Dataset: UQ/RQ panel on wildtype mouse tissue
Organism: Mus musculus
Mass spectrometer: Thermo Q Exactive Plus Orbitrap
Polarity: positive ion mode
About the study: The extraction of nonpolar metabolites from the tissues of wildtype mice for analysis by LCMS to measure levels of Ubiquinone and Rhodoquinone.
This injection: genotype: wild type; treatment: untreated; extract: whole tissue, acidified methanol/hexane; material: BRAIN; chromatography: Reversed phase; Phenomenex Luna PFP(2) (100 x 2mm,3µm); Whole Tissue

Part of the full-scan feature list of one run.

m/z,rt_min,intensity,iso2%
611.542,3.94,3.6e4,-
820.604,3.95,6.2e4,-
788.915,3.95,4.4e4,-
864.646,3.95,3.3e4,-
905.600,3.95,3.1e4,-
696.514,3.95,3.1e4,-
734.842,3.96,8.4e4,-
695.499,3.96,7.0e4,-
773.613,3.96,3.3e4,-
884.547,3.97,5.4e4,-
708.578,3.97,4.1e4,-
623.504,3.97,3.1e4,-
761.123,3.98,3.4e4,-
787.451,3.98,2.4e4,-
839.649,4.00,6.8e4,-
824.614,4.00,5.1e4,-
856.747,4.00,3.5e4,-
772.598,4.01,8.4e4,-
750.534,4.01,8.1e4,-
721.580,4.01,5.2e4,-
872.738,4.01,3.1e4,-
666.467,4.01,3.1e4,-
928.776,4.02,9.5e4,-
716.558,4.02,9.2e4,-
671.503,4.02,5.5e4,-
800.616,4.02,4.1e4,-
854.574,4.02,4.0e4,-
819.602,4.02,3.9e4,-
900.763,4.02,3.9e4,-
656.555,4.02,3.6e4,-
954.787,4.02,3.5e4,-
821.594,4.02,2.7e4,-
700.549,4.03,2.8e4,-
655.567,4.05,7.1e4,-
678.480,4.07,9.1e4,-
805.570,4.07,4.8e4,-
799.572,4.07,4.6e4,-
660.484,4.07,2.5e4,-
644.499,4.08,6.6e4,-
635.466,4.08,5.3e4,-
818.609,4.08,5.0e4,-
643.522,4.08,2.9e4,-
858.525,4.08,2.5e4,-
902.755,4.09,4.2e4,-
634.453,4.10,8.6e4,-
679.482,4.10,4.1e4,-
856.548,4.10,3.7e4,-
614.486,4.11,5.4e4,-
600.472,4.11,5.3e4,-
658.503,4.11,5.0e4,-
693.536,4.11,4.3e4,-
606.460,4.11,3.6e4,-
635.982,4.11,3.0e4,-
664.997,4.11,2.7e4,-
765.525,4.12,4.1e4,-
771.434,4.12,2.6e4,-
610.626,4.13,3.8e4,-
802.501,4.13,3.4e4,-
660.494,4.14,3.1e4,-
628.498,4.15,9.1e4,-
773.666,4.15,4.3e4,-
626.499,4.15,3.3e4,-
699.525,4.15,2.4e4,-
767.573,4.16,8.3e4,-
747.580,4.16,5.1e4,-
698.533,4.16,3.6e4,-
827.682,4.16,2.8e4,-
991.648,4.16,2.6e4,-
848.649,4.16,2.5e4,-
722.506,4.17,8.2e4,-
863.503,4.17,7.0e4,-
794.088,4.17,4.1e4,-
635.992,4.17,3.4e4,-
622.437,4.17,3.3e4,-
696.520,4.17,2.9e4,-
847.647,4.17,2.8e4,-
715.437,4.17,2.7e4,-
898.755,4.17,2.5e4,-
686.534,4.18,6.8e4,-
631.631,4.18,4.6e4,-
670.523,4.18,3.0e4,-
610.499,4.18,2.6e4,-
993.649,4.19,7.3e4,-
889.548,4.19,5.7e4,-
863.627,4.19,5.2e4,-
738.492,4.19,4.6e4,-
683.381,4.19,4.6e4,-
804.614,4.19,3.6e4,-
838.653,4.19,3.2e4,-
937.745,4.19,3.1e4,-
926.669,4.19,2.9e4,-
979.712,4.19,2.7e4,-
831.491,4.19,2.6e4,-
933.564,4.19,2.5e4,-
627.395,4.19,2.5e4,-
913.738,4.19,2.5e4,-
603.967,4.20,7.6e4,-
755.611,4.20,6.4e4,-
700.546,4.20,5.9e4,-
688.516,4.20,5.7e4,-
619.454,4.20,5.1e4,-
606.470,4.20,4.9e4,-
694.028,4.20,4.4e4,-
616.467,4.20,3.5e4,-
781.079,4.20,3.4e4,-
665.009,4.20,3.3e4,-
851.608,4.20,3.0e4,-
810.110,4.20,2.9e4,-
603.453,4.21,9.3e4,-
856.515,4.21,7.9e4,-
677.500,4.21,7.6e4,-
648.484,4.21,7.4e4,-
736.044,4.21,6.5e4,-
612.507,4.21,5.6e4,-
656.528,4.21,5.3e4,-
658.512,4.21,4.7e4,-
742.577,4.21,3.9e4,-
707.526,4.21,3.8e4,-
723.049,4.21,3.6e4,-
619.965,4.21,3.3e4,-
823.104,4.21,3.1e4,-
844.644,4.21,3.0e4,-
657.522,4.21,2.9e4,-
852.123,4.21,2.7e4,-
863.474,4.22,8.8e4,-
758.458,4.22,8.5e4,-
727.395,4.22,6.2e4,-
925.624,4.22,4.7e4,-
881.609,4.22,4.6e4,-
996.693,4.22,4.6e4,-
826.669,4.22,4.3e4,-
972.718,4.22,4.2e4,-
921.731,4.22,4.1e4,-
933.682,4.22,4.0e4,-
947.700,4.22,3.6e4,-
864.502,4.22,3.2e4,-
752.072,4.22,3.0e4,-
615.370,4.23,6.3e4,-
765.066,4.23,4.6e4,-
603.536,4.23,4.1e4,-
710.495,4.23,3.5e4,-
918.704,4.23,3.2e4,-
876.666,4.23,2.4e4,-
607.389,4.24,6.3e4,-
707.026,4.24,5.9e4,-
935.573,4.24,5.3e4,-
926.686,4.24,4.1e4,-
674.517,4.24,3.9e4,-
689.525,4.24,3.7e4,-
815.641,4.24,3.6e4,-
640.551,4.24,3.4e4,-
903.692,4.24,3.0e4,-
879.280,4.24,3.0e4,-
904.708,4.24,2.8e4,-
743.569,4.24,2.4e4,-
642.508,4.25,8.7e4,-
864.649,4.25,4.7e4,-
652.556,4.26,4.1e4,-
956.733,4.26,3.3e4,-
929.699,4.26,3.3e4,-
604.458,4.26,3.3e4,-
647.445,4.26,2.9e4,-
767.499,4.27,9.2e4,-
727.410,4.27,6.4e4,-
644.602,4.27,5.6e4,-
816.643,4.27,5.3e4,-
828.676,4.27,4.7e4,-
947.722,4.27,3.9e4,-
785.591,4.27,3.6e4,-
956.747,4.27,3.2e4,-
742.586,4.27,3.1e4,-
660.492,4.27,2.7e4,-
619.597,4.28,3.8e4,-
890.546,4.28,3.2e4,-
636.589,4.28,2.8e4,-
684.543,4.29,5.3e4,-
843.685,4.29,4.4e4,-
683.535,4.29,3.9e4,-
771.622,4.29,3.3e4,-
900.675,4.29,3.2e4,-
685.524,4.29,2.5e4,-
909.696,4.30,8.9e4,-
863.650,4.30,8.6e4,-
858.674,4.30,7.4e4,-
838.633,4.30,7.2e4,-
610.620,4.30,5.5e4,-
744.583,4.30,5.0e4,-
925.607,4.30,4.9e4,-
868.716,4.30,4.6e4,-
639.341,4.30,4.6e4,-
885.697,4.30,4.5e4,-
849.674,4.30,4.5e4,-
991.642,4.30,4.4e4,-
938.745,4.30,4.1e4,-
842.674,4.30,3.9e4,-
927.727,4.30,3.9e4,-
670.533,4.30,3.4e4,-
715.561,4.30,3.2e4,-
705.488,4.30,3.1e4,-
714.558,4.30,3.0e4,-
